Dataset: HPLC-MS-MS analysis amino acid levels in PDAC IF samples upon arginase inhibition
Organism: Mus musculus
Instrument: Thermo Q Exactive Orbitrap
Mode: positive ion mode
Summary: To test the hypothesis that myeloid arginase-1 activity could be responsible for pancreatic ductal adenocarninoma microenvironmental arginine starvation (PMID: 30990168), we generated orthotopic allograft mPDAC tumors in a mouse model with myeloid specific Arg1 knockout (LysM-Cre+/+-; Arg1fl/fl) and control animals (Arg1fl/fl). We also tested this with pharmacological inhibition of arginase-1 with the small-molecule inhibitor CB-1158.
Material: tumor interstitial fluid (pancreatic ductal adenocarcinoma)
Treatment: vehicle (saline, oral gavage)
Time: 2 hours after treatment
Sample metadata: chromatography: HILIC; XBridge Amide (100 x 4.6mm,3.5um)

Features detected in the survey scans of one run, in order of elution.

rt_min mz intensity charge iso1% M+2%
6.14 331.164 3.5e4 - - -
6.16 490.271 4.6e5 2 39 -
6.16 457.794 4.0e5 2 37 -
6.16 223.058 2.9e5 - - -
6.16 468.257 2.4e5 2 33 -
6.16 389.204 2.1e5 - - -
6.16 243.098 2.1e5 - - -
6.16 387.202 1.4e5 - - -
6.16 472.798 1.4e5 2 54 -
6.16 482.285 1.1e5 - - -
6.16 486.815 8.8e4 - - -
6.16 411.118 7.6e4 - - -
6.16 101.093 7.3e4 - - -
6.16 89.057 7.3e4 - - -
6.16 167.082 6.4e4 - - -
6.16 450.786 6.1e4 - - -
6.16 166.054 5.0e4 - - -
6.16 436.253 4.9e4 - - -
6.16 422.194 4.9e4 - - -
6.16 280.096 4.5e4 - - -
6.16 124.024 4.5e4 - - -
6.16 337.142 4.4e4 - - -
6.16 200.004 4.2e4 - - -
6.16 207.078 4.1e4 - - -
6.16 183.032 3.5e4 - - -
6.16 176.092 3.5e4 - - -
6.16 216.196 3.4e4 - - -
6.18 388.269 8.7e5 1 25 -
6.18 409.198 7.9e5 1 19 -
6.18 335.221 3.1e5 1 20 -
6.18 116.794 2.6e5 - - -
6.18 393.224 1.8e5 1 32 -
6.18 429.294 1.6e5 - - -
6.18 466.809 1.3e5 - - -
6.18 494.811 1.1e5 2 60 -
6.18 125.000 1.1e5 - - -
6.18 317.210 1.1e5 - - -
6.18 323.065 9.7e4 - - -
6.18 251.077 8.1e4 - - -
6.18 483.262 8.1e4 - - -
